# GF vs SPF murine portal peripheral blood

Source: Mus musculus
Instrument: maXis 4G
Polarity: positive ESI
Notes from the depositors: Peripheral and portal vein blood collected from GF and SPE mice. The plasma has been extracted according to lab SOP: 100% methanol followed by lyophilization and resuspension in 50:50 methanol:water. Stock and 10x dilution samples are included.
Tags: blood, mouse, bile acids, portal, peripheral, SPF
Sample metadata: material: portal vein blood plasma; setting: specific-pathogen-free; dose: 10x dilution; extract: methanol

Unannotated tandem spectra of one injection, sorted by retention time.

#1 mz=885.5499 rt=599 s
strong (>30%): 184.075 625.523
medium (5-30%): 121.066 153.125 166.065 171.118 269.226 270.052 272.015 339.281 339.307 341.292 352.956 371.923 626.520 627.543 745.067 844.999

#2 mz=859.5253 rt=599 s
strong (>30%): 109.101 184.074 599.501 600.505 857.511
medium (5-30%): 85.100 95.087 125.003 128.062 135.080 146.986 265.008 283.026 339.224 355.182 465.249 601.508 857.640

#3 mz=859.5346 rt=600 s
strong (>30%): 184.075 283.024 599.504 600.501 857.500
medium (5-30%): 86.098 190.121 222.965 239.098 331.222 379.170 394.871 458.999 478.338 782.578 840.466 842.578 856.627

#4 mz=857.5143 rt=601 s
strong (>30%): 184.073 283.018 576.502 599.506 857.513
medium (5-30%): 161.134 178.879 185.077 203.175 271.247 313.272 346.132 465.301 575.492 600.497 652.525 672.515 803.749

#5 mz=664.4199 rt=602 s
strong (>30%): 184.074 664.428
medium (5-30%): 86.101 124.999 127.004 165.131 193.988 223.942 251.131 358.008 389.109 393.775 414.750 415.053 482.365 506.356 583.025 662.443

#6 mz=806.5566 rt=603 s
strong (>30%): 184.075
medium (5-30%): 125.002 185.077 806.560
weak (<5%): 146.980

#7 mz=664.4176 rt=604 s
strong (>30%): 184.074 664.420
medium (5-30%): 86.098 125.059 213.045 307.116 311.201 311.834 325.177 353.157 385.151 389.290 416.289 431.873 504.265 550.921 569.178 661.444

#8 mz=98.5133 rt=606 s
strong (>30%): 87.006 88.002 96.009 97.011
medium (5-30%): 77.994 95.014

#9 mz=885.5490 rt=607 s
strong (>30%): 184.075 625.514
medium (5-30%): 135.120 166.065 167.071 188.987 189.166 217.015 218.131 247.026 341.303 434.812 565.025 611.734 626.517 627.528 881.479 882.525

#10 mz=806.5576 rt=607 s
strong (>30%): 184.074
medium (5-30%): 86.098 125.000 185.079 806.553

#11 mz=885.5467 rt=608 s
strong (>30%): 184.071 625.518 626.526
medium (5-30%): 107.089 113.064 117.056 146.983 236.893 238.991 247.245 266.031 339.310 353.145 369.276 423.991 445.181 504.338 627.536

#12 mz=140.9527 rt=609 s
strong (>30%): 140.951
medium (5-30%): 80.952 95.088 97.993 113.977 116.972 118.943 123.085 126.049
weak (<5%): 90.947

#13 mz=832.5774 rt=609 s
strong (>30%): 184.074 575.504
medium (5-30%): 86.097 125.002 576.510 830.557
weak (<5%): 145.077 156.980 185.078 205.101 261.034 621.243 812.696 829.470 830.489

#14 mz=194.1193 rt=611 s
strong (>30%): 135.045 194.121
medium (5-30%): 109.960 111.948 136.046 138.068 143.974 149.956 151.941 152.936 153.954 169.971 172.976 178.982

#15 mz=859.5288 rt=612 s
strong (>30%): 184.073 283.018 857.514
medium (5-30%): 95.087 146.985 166.064 185.076 284.021 361.067 408.782 502.331 513.926 575.509 591.689 599.515 673.501 820.372 827.304

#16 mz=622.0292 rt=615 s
strong (>30%): 622.029
medium (5-30%): 540.004
weak (<5%): 185.950 206.971 212.917 225.932 227.928 243.944 245.936 247.936 274.931 287.947 289.949 290.929 311.951 393.969 477.991 558.010

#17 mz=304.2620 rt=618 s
strong (>30%): 304.260
medium (5-30%): 82.947 133.928 153.938 157.978 160.118 165.037 168.932 175.110 203.104 208.820 231.986 248.879 251.051 258.870 278.244 302.267 302.303

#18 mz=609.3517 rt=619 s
strong (>30%): 609.351
medium (5-30%): 102.068 118.090 141.070 160.929 162.966 165.015 169.059 199.021 217.053 222.950 288.987 309.801 311.082 408.782 492.807 512.725 572.308

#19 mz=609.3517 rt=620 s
strong (>30%): 609.349
medium (5-30%): 101.063 137.066 183.063 187.121 225.019 231.108 241.110 253.105 289.036 295.126 297.077 301.841 319.189 339.234 373.872 443.749 575.023

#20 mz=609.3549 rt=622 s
strong (>30%): 609.354
medium (5-30%): 81.069 113.064 181.088 184.069 203.022 219.098 222.081 222.136 271.127 332.910 371.248 395.429 401.916 438.114 589.400 607.323 607.423

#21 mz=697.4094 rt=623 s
strong (>30%): 184.074 697.415
medium (5-30%): 125.002 125.950 166.063 220.033 235.050 239.123 248.816 285.213 323.139 339.216 359.144 361.318 467.270 536.687 626.949 644.755

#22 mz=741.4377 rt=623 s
strong (>30%): 125.000 184.075 265.257 741.442
medium (5-30%): 107.088 139.081 141.102 255.119 256.122 308.078 312.815 327.732 351.182 369.197 433.270 481.519 504.337 683.345

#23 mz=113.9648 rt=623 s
strong (>30%): 81.997 90.947 91.002 92.001
medium (5-30%): 80.025 80.078 99.008 100.009 100.069 100.942 101.005 102.007 103.011 106.947 108.011 113.964

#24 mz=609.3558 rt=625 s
strong (>30%): 609.357
medium (5-30%): 102.067 173.016 184.074 223.062 241.108 253.096 304.114 345.236 369.218 377.082 446.296 453.707 465.564 506.352 535.969 565.341 607.324

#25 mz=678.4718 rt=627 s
strong (>30%): 184.074 678.469
medium (5-30%): 125.002
weak (<5%): 86.098 409.146

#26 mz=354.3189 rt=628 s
strong (>30%): 99.064 131.092 184.075 313.293 331.303 332.304 354.319
medium (5-30%): 77.008 111.114 117.072 127.095 129.078 135.088 153.110 264.271 315.300 333.307 349.312

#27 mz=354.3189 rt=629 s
strong (>30%): 331.305
medium (5-30%): 75.026 77.010 95.016 99.065 113.075 129.075 131.089 132.094 147.084 165.096 184.075 264.276 289.246 313.294 332.300 349.315 350.317

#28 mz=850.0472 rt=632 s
strong (>30%): 184.075 807.997 809.005
medium (5-30%): 124.999 140.038 227.927 236.961 247.938 275.944 279.917 409.941 419.301 502.330 665.343 675.983 807.904 848.529 850.044

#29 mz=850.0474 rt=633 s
strong (>30%): 184.074 808.002
medium (5-30%): 185.072 227.926 245.932 315.961 391.930 430.706 502.332 553.020 563.960 584.959 675.978 809.003 847.449 847.528 848.457 850.051

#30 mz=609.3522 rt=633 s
strong (>30%): 609.357
medium (5-30%): 87.043 123.052 184.074 257.138 269.138 277.106 284.927 293.081 357.147 362.248 382.137 422.238 507.356 541.678 569.084 595.341 605.187

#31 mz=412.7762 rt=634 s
strong (>30%): 337.204
medium (5-30%): 115.074 137.061 140.002 153.024 157.030 172.952 219.173 229.200 275.165 319.185 320.191 336.184 339.152 341.988 353.235 359.271 362.257

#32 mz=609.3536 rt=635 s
strong (>30%): 609.347
medium (5-30%): 123.112 177.017 184.072 187.117 189.035 221.117 249.178 285.011 293.203 306.092 323.160 335.177 341.154 422.278 446.265 607.308 607.346

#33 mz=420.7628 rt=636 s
strong (>30%): 83.088 116.078 125.002 150.137 163.019 165.057 178.029 189.014 193.122 219.946 221.012 239.056 240.025 272.133 284.040 321.140 335.157 336.172

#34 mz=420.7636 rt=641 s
strong (>30%): 85.105 86.099 124.999 163.019 335.160 337.163 353.179 375.211
medium (5-30%): 104.109 165.023 184.074 195.062 203.023 237.112 285.126 336.175 366.171 399.763

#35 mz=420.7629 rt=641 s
strong (>30%): 163.014 169.010 177.020 189.005 193.122 199.027 228.996 331.213 333.180 334.175 335.166 336.169 338.185 339.161 355.182 363.214 371.184 419.245

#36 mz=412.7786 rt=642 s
strong (>30%): 319.196 337.206
medium (5-30%): 86.102 125.002 163.018 180.962 193.001 203.029 273.146 320.199 331.221 338.204 339.231 342.156 355.221 356.229 359.250 367.195

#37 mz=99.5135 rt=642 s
strong (>30%): 87.005 97.011 98.008
medium (5-30%): 78.000 79.995

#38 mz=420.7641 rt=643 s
strong (>30%): 148.992 163.012 184.073 237.031 331.219 333.151 335.169 336.181 337.166 339.219 365.196 419.214
medium (5-30%): 119.019 194.036 250.098 334.174 353.180 357.219

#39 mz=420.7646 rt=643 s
strong (>30%): 86.099 125.001 163.014 335.169
medium (5-30%): 140.984 141.017 166.065 169.004 169.030 171.032 176.986 184.076 194.086 195.020 213.043 237.040 337.177 357.207

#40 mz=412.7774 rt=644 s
strong (>30%): 337.205 412.776
medium (5-30%): 87.055 97.073 163.019 184.072 195.098 298.154 319.195 323.228 338.214 341.177 342.178 355.212 358.242 410.285 411.164 411.209

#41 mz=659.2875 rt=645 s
strong (>30%): 659.285
medium (5-30%): 114.955 137.062 142.983 163.018 173.112 200.121 223.133 251.129 267.115 323.027 331.890 387.210 388.962 463.312 473.716 552.334 583.245

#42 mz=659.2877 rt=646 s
strong (>30%): 659.287
medium (5-30%): 81.071 121.040 136.064 140.076 184.077 189.010 191.183 203.031 245.873 253.815 271.135 353.168 442.219 447.726 469.752 493.257 550.863

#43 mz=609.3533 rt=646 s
strong (>30%): 609.353
medium (5-30%): 117.073 123.082 134.028 184.073 195.098 239.948 281.144 284.118 337.174 339.155 369.136 434.750 459.283 506.346 523.106 535.306 587.941

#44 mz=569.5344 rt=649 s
strong (>30%): 569.531
medium (5-30%): 145.052 159.092 338.169 506.382 555.490 566.347 567.283
weak (<5%): 78.015 131.087 191.112 211.132 246.984 261.072 289.025 317.253 463.291 483.335

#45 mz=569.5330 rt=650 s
strong (>30%): 569.538
medium (5-30%): 85.051 121.063 236.092 251.044 267.249 283.279 295.282 309.136 317.253 349.169 397.743 421.135 478.323 506.357 520.394 534.198 566.331

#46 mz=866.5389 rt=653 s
strong (>30%): 146.982 184.077 603.536 625.513 626.529 808.585 809.578 866.529
medium (5-30%): 86.097 220.944 504.365 626.498 647.439 749.502 750.506 853.603 862.614 864.585

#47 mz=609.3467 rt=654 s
strong (>30%): 609.349
medium (5-30%): 151.038 155.957 170.056 184.074 187.149 207.102 225.046 235.028 243.117 297.681 421.767 423.276 444.733 506.369 606.384 607.281 607.329

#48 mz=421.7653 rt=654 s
strong (>30%): 86.098 124.998 163.019 184.073 199.027 334.171 335.171 337.174 339.159
medium (5-30%): 143.004 152.986 170.999 171.140 174.990 201.025 293.921 375.220 421.768

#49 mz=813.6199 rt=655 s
strong (>30%): 184.074
medium (5-30%): 125.001 185.078 809.579 810.601 811.604 811.667 813.619
weak (<5%): 86.097

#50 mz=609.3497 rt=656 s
strong (>30%): 609.348
medium (5-30%): 97.068 123.044 137.067 139.150 147.011 182.030 223.062 239.131 265.069 287.111 337.210 343.222 375.241 421.784 506.350 507.373 607.322

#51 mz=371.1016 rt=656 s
strong (>30%): 129.057 285.010 355.070
medium (5-30%): 147.064 153.053 181.083 183.107 250.966 253.964 265.026 266.998 286.009 299.064 357.070 358.077 369.161 369.251 371.099

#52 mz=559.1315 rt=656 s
strong (>30%): 559.130
medium (5-30%): 225.063 226.041 268.992 371.100
weak (<5%): 89.061 184.074 207.097 208.029 223.061 301.066 357.069 372.106 373.088 378.154 395.285 534.065 557.302

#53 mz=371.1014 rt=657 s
strong (>30%): 91.058 147.065 285.009 286.008 355.072 357.077 371.101
medium (5-30%): 113.133 129.055 169.086 266.999 268.978 281.056 299.062 300.061 331.303 356.073 368.423

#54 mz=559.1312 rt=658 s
strong (>30%): 559.130
medium (5-30%): 225.067 357.069
weak (<5%): 151.111 155.114 207.033 223.066 225.041 237.114 280.265 285.007 286.009 287.017 299.062 300.072 301.057 373.109 464.217

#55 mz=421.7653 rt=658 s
strong (>30%): 86.098 123.041 124.999 143.001 167.007 171.000 172.991 174.984 179.069 181.085 184.072 203.023 333.150 334.168 335.171 337.167 338.168 339.176

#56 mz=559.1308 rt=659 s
strong (>30%): 559.132
medium (5-30%): 86.100 162.994 168.987 184.070 209.036 299.057 311.165 322.170 335.165 373.094 374.099 462.769 502.330 506.362 528.982 543.311 557.241

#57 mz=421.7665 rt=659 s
strong (>30%): 86.096 163.013 199.000 225.040 306.262 335.162 336.174 337.169 339.172 365.138 372.727
medium (5-30%): 185.011 224.068 244.128 274.996 340.222 343.157 348.137

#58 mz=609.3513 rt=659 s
strong (>30%): 609.352
medium (5-30%): 99.046 123.042 138.053 177.126 237.113 271.152 279.080 324.351 324.994 334.179 335.173 371.097 381.169 420.775 502.322 506.353 595.022

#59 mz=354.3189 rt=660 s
strong (>30%): 313.291 331.304 354.321
medium (5-30%): 75.028 77.008 101.043 113.077 117.076 131.088 147.083 159.125 184.074 259.205 295.299 314.305 332.312 343.298 349.311

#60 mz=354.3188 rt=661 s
strong (>30%): 75.027 313.294 331.300 332.307 354.321
medium (5-30%): 77.007 83.087 85.050 95.018 99.062 100.063 113.078 117.074 149.098 195.103 230.142 314.294 333.306

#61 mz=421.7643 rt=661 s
strong (>30%): 123.116 165.034 170.996 184.072 185.047 201.018 334.171 335.167 337.168 352.177 353.172
medium (5-30%): 109.099 163.989 171.910 191.002 197.006 257.997 419.201

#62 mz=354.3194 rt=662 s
strong (>30%): 313.295 331.305 332.307 354.319
medium (5-30%): 75.026 77.008 89.041 90.045 95.017 99.064 113.077 117.075 131.090 147.081 230.139 296.277 349.319
weak (<5%): 111.065

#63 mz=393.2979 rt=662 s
strong (>30%): 393.295
medium (5-30%): 123.044 181.083 184.079 191.002 192.016 192.965 198.038 215.183 249.043 331.844 335.145 350.282 351.199 353.061 359.284 360.278 372.206

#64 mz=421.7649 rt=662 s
strong (>30%): 86.099 163.014 184.074 334.159 335.167 337.168 338.173 421.760
medium (5-30%): 83.083 97.066 154.994 167.017 185.016 228.046 243.052 293.148 339.167 341.179

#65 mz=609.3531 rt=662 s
strong (>30%): 609.346
medium (5-30%): 183.101 184.070 206.977 233.121 235.097 265.118 276.878 337.165 371.104 413.295 417.304 436.756 500.278 506.358 507.370 607.241 607.330

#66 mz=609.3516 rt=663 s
strong (>30%): 506.367 609.352
medium (5-30%): 123.047 125.001 163.016 165.043 195.104 271.116 295.121 334.165 337.174 507.367 520.702 583.234 589.450 605.910 607.339 607.445

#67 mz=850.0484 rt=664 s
strong (>30%): 184.075 807.995
medium (5-30%): 125.002 146.981 185.076 227.925 245.936 261.111 275.977 299.921 320.916 349.197 471.972 478.333 808.999 809.587 846.568 850.039

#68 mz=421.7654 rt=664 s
strong (>30%): 125.001 184.075 185.011 334.174 335.161 337.169 339.160
medium (5-30%): 86.097 163.019 165.026 169.017 170.995 199.001 201.006 205.018 240.090 282.007 420.242

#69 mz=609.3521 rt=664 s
strong (>30%): 506.366 609.357
medium (5-30%): 179.037 199.056 285.121 319.191 333.130 335.159 337.167 391.216 412.780 430.760 443.268 445.121 447.390 565.218 606.146 607.350

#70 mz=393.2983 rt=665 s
strong (>30%): 393.297
medium (5-30%): 149.025 168.942 327.147 377.342
weak (<5%): 135.059 137.101 157.090 167.035 185.109 195.065 264.268 267.163 293.174 345.762 350.782 353.265 379.655

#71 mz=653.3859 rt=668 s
strong (>30%): 653.385
medium (5-30%): 101.060 123.042 124.999 150.102 156.013 166.126 169.054 184.071 185.084 210.114 257.998 283.151 285.138 335.269 391.008 499.404 650.442

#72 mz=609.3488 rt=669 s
strong (>30%): 609.355
medium (5-30%): 151.008 155.017 155.070 180.934 202.047 219.923 223.062 229.035 238.118 295.124 325.127 337.160 338.169 421.777 446.270 506.358 542.355

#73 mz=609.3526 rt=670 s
strong (>30%): 609.345
medium (5-30%): 86.098 130.978 140.070 184.075 187.095 189.011 251.125 293.141 308.963 335.170 337.174 339.156 458.711 506.362 507.371 606.299 607.329

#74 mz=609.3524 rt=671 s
strong (>30%): 609.359
medium (5-30%): 153.056 168.044 212.921 239.077 259.104 283.154 337.173 341.161 409.762 420.790 506.369 507.370 525.346 606.445
weak (<5%): 123.043 125.102 183.065
